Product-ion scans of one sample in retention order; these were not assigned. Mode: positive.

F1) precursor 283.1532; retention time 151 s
- Major: 99.0441,101.0597,163.1118,205.1224,223.1330,227.1279,247.1328,265.1430,283.1517
- Moderate: 93.0700,95.0856,107.0492,107.0855,109.0648,119.0856,135.1168,137.0961,145.1012,149.0234,161.0598,187.1116,266.1467

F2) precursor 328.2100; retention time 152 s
- Major: 59.0496,71.0494,74.0967,81.0701,93.0700,95.0856,99.0441,107.0856,109.0649,121.0284,123.0804,125.0961,127.1117,135.0804,149.0597,149.0963,155.1069,183.1019,275.1642,275.2001,293.1743,328.2135

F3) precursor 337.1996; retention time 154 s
- Major: 337.1984
- Moderate: 99.0440,107.0493
- Minor: 59.0498,69.0338,81.0700,83.0493,85.0649,93.0701,95.0492,95.0854,109.0649,113.0597,119.0854,123.0805,125.0963,139.0752,199.0961,227.1279,317.1134,319.1526,319.1905

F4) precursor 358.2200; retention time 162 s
- Major: 81.0701,93.0698,95.0493,95.0855,99.0440,101.0597,107.0855,109.0648,123.0803,125.0597,125.0962,135.0803,141.0910,149.0596,153.0910,183.1014,209.1168,245.1371,277.1799,295.1895,305.1737,323.1837

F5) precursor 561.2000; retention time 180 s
- Major: 197.0121,295.0847,323.0799
- Moderate: 179.0014,215.0227,313.0952,324.0833,341.0908
- Minor: 160.9901,191.0590,198.0155,237.0432,277.0743,296.0882,515.1954

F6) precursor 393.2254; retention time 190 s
- Major: 149.0234,393.2246
- Moderate: 71.0859,81.0701,83.0492,85.0650,93.0696,95.0857,99.0440,105.0335,107.0854,109.1014,121.1010,123.0804,125.0961,149.0597,149.0963,150.0267,163.0753,189.1117,233.1156,351.2169

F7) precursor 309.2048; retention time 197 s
- Major: 81.0701,119.0856,123.0805,193.1223,273.1846,291.1949,309.2027
- Moderate: 57.0340,67.0546,79.0544,93.0699,95.0856,97.1012,99.0441,107.0855,109.0649,125.0962,145.1012,147.0806,149.0598,165.0911,292.1980

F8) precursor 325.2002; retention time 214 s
- Major: 95.0856,109.1013,137.0961,151.0755,155.1066,163.0754,173.1177,179.1068,193.1223,289.1802,307.1897,325.1983
- Moderate: 67.0546,71.0858,81.0701,83.0857,93.0700,99.0805,119.0856,123.0806,147.1170,149.0965

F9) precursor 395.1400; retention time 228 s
- Major: 59.0496,81.0701,89.0596,93.0700,95.0855,105.0335,107.0855,109.1009,123.0805,125.0964,127.1115,135.0440,137.0598,149.0604,155.0705,157.0257,163.0756,279.0608,335.1453,335.1873,353.1997,371.2084

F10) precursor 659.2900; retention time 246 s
- Major: 345.1803
- Moderate: 289.1171,337.1045,346.1838
- Minor: 89.0598,101.0598,133.0856,215.0448,338.1079

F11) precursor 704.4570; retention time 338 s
- Major: 297.0235,315.0341
- Moderate: 179.0339,184.0733,207.0288,223.0242,225.0395,251.0186,269.0294,298.0268,371.0973,427.1602
- Minor: 57.0704,59.0498,89.0600,177.0186,226.0433,249.0035,295.0078,316.0374,372.1001,447.3481

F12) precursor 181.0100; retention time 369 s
- Major: 116.9719,139.9879
- Moderate: 98.9612,140.9959
- Minor: 57.9353,114.9565,117.9808,125.9723,139.0978,140.0817,141.0656,148.9620,164.0818

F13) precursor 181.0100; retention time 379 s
- Major: 116.9719,139.9879
- Moderate: 98.9613,140.9959
- Minor: 57.9352,114.9563,117.9806,125.9723,138.1022,139.0979,140.0818,141.0659,148.9620,164.0820

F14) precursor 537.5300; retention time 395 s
- Major: 281.2941,282.2780
- Moderate: 283.2827,299.3055
- Minor: 64.9779,87.9772,90.9768,147.0143,162.9976,167.0558,208.8378,299.0596,300.0626,300.3106,537.5328

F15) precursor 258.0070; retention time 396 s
- Major: 87.9771,104.0083
- Moderate: 90.9767,105.0036,147.0140,190.0199
- Minor: 80.9481,124.0871,148.0094,155.9644

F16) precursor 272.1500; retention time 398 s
- Major: 230.1402,272.1501
- Moderate: 135.0026,162.9977,231.1240,232.0690
- Minor: 64.9777,90.9766,104.9086,124.0867,148.0869,149.0708,184.8899,204.1146,213.1131,225.1087,230.1180,231.1435,232.1281

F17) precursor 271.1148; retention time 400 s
- Major: 135.0027,230.1401,271.1150
- Moderate: 90.9767,148.0868,162.9978,184.8889,231.1240
- Minor: 64.9778,108.8961,120.0711,120.9033,124.0872,133.9822,136.0052,143.9409,146.0690,149.0708,190.0993,225.1092,231.0859

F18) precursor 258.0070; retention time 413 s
- Major: 87.9771,104.0083
- Moderate: 80.9480,90.9766,105.0036,147.0141,190.0199
- Minor: 148.0094

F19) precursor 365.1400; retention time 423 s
- Major: 365.1361
- Moderate: 90.9768
- Minor: 64.9778,71.0308,91.9800,92.9811,126.1671,126.9287,158.9641,159.9683,161.0186,226.9517,243.0995,298.3647,325.2007,360.3991

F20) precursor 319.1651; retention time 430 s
- Major: 319.1660
- Moderate: 82.9451,184.8888
- Minor: 59.9814,64.9779,80.9479,89.0235,89.9542,90.9766,182.8947,252.8770

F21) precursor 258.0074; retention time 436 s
- Major: 87.9771,104.0083
- Moderate: 80.9481,90.9768,105.0037,147.0144,190.0199
- Minor: 120.9875,148.0095,155.9647

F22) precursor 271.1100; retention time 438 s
- Major: 135.0031,230.1402,231.1244
- Moderate: 149.0712,162.9982
- Minor: 59.0608,90.9765,124.0868,148.0867,184.8887,189.1132,225.1094,230.0904

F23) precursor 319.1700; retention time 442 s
- Major: 319.1664
- Moderate: 82.9449,184.8889
- Minor: 64.9778,80.9482,89.0231,90.9767,182.8953,252.8764

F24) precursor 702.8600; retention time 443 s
- Major: 90.9767,158.9641,226.9516
- Moderate: 362.9245
- Minor: 59.0497,137.8344,162.9977,226.9298,294.9379,329.0625,430.9098

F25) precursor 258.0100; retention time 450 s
- Major: 87.9771,104.0083
- Moderate: 80.9480,105.0036,147.0139,190.0199
- Minor: 90.9767,120.9872,148.0093,155.9645

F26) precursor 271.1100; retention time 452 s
- Major: 135.0028,230.1400,231.1243
- Moderate: 90.9766,124.0868,148.0866,162.9976,184.8891
- Minor: 99.0927,133.9822,149.0711,170.2185,177.9073,189.1140,225.1094

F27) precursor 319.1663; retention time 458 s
- Major: 319.1662
- Moderate: 184.8894
- Minor: 63.9918,64.9777,80.9481,82.9450,89.0236,109.1110

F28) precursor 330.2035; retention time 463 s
- Major: 124.0870,165.1136,207.1242,226.8777,244.8889,266.8730,284.8832
- Moderate: 57.9353,83.0606,148.0869,166.0975,182.8887,204.8728,208.1274,222.8833,264.8729
- Minor: 125.0710,199.8912,230.1406,248.8616,265.8746,282.8838

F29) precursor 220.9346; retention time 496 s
- Major: 90.9767
- Moderate: 58.0656,119.0492,178.1229
- Minor: 57.0703,87.0438,91.0542,128.9510,135.0440,139.9637,148.9771,157.9739,161.0966,163.0390,163.0759,174.9849

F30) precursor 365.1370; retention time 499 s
- Major: 365.1358
- Moderate: 90.9767
- Minor: 51.8975,55.9685,137.9192,201.9780

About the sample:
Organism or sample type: Homo sapiens
Instrument: Q Exactive
Method: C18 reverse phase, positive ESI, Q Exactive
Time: day 1
Extract: ethanol-water (9:1)
Material: oral cavity swab
Keywords: SEED, untargeted metabolomics, fecal
